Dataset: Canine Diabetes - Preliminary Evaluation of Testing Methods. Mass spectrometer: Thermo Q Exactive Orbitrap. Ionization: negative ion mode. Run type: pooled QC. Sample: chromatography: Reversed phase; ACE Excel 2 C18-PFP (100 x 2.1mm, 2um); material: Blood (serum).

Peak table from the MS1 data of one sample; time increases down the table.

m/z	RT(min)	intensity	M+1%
88.965	5.74	2.0e5	-
117.056	5.76	1.9e5	4
88.899	5.78	1.1e5	-
89.075	5.78	1.0e5	-
92.007	5.79	1.6e5	-
88.899	5.81	8.1e4	-
89.075	5.84	9.1e4	-
92.007	5.85	1.7e5	-
189.999	5.87	6.7e4	-
174.004	5.88	5.7e4	-
88.899	5.90	1.2e5	-
89.075	5.90	1.6e5	-
88.901	5.91	8.5e4	-
89.010	5.92	1.8e5	-
89.077	5.92	9.7e4	-
185.043	5.97	2.2e5	7
229.033	5.97	8.7e4	-
247.013	5.97	7.4e4	-
92.025	5.98	1.1e5	-
100.988	5.98	1.1e5	-
89.075	5.98	8.8e4	-
131.035	6.01	7.0e4	-
75.008	6.02	1.5e5	-
92.025	6.02	1.4e5	-
92.025	6.04	1.3e5	-
84.009	6.05	2.9e5	-
92.007	6.05	1.6e5	-
127.999	6.06	6.7e4	-
101.007	6.07	5.8e4	-
148.025	6.08	1.5e5	-
115.999	6.08	8.2e4	-
158.009	6.09	8.1e4	-
146.010	6.09	1.1e5	-
92.025	6.10	1.7e5	-
88.965	6.11	1.5e5	-
267.073	6.11	2.2e5	10
201.015	6.11	7.7e4	-
149.009	6.11	7.0e4	-
88.901	6.11	6.8e4	-
92.025	6.12	1.6e5	-
88.899	6.12	6.1e4	-
208.065	6.13	2.0e5	11
155.010	6.15	8.7e4	-
92.025	6.16	1.6e5	-
100.988	6.17	7.0e4	-
92.007	6.17	1.6e5	-
92.025	6.18	1.9e5	-
187.061	6.19	2.0e5	10
271.032	6.19	8.7e4	-
181.037	6.20	4.0e5	6
89.076	6.20	1.2e5	-
112.004	6.20	1.9e5	-
88.899	6.20	1.0e5	-
89.074	6.20	8.8e4	-
169.098	6.20	6.1e4	-
88.901	6.21	7.8e4	-
92.025	6.22	1.8e5	-
92.007	6.23	1.6e5	-
148.955	6.26	1.1e5	-
97.004	6.26	1.8e5	-
138.031	6.26	1.8e5	-
219.087	6.26	1.0e5	-
261.091	6.26	8.1e4	-
115.015	6.26	7.9e4	-
180.067	6.26	6.4e4	-
103.003	6.26	3.6e5	-
114.020	6.26	2.6e5	-
170.092	6.26	1.2e5	-
171.041	6.26	1.2e5	-
310.002	6.26	1.1e5	15
187.036	6.26	1.0e5	-
316.067	6.26	7.2e4	10
117.019	6.26	7.0e4	-
338.019	6.26	6.7e4	-
132.995	6.26	6.4e4	-
294.030	6.27	3.9e5	12
118.015	6.27	2.0e5	-
132.030	6.27	1.6e5	-
157.025	6.27	1.4e5	-
169.025	6.27	1.2e5	-
300.047	6.27	1.2e5	15
142.015	6.27	9.9e4	-
126.020	6.27	8.9e4	-
362.017	6.27	8.8e4	19
89.075	6.27	7.2e4	-
88.899	6.27	6.9e4	-
231.026	6.27	6.0e4	-
92.007	6.28	1.7e5	-
310.079	6.29	5.5e4	-
89.011	6.29	9.4e4	-
102.019	6.30	1.4e5	-
197.068	6.31	7.8e4	-
141.019	6.31	6.9e4	-
92.025	6.32	2.0e5	-
75.008	6.33	1.8e5	-
99.020	6.33	1.4e5	-
139.015	6.33	1.2e5	-
92.025	6.34	2.0e5	6
174.059	6.34	9.4e4	17
89.075	6.34	6.3e4	-
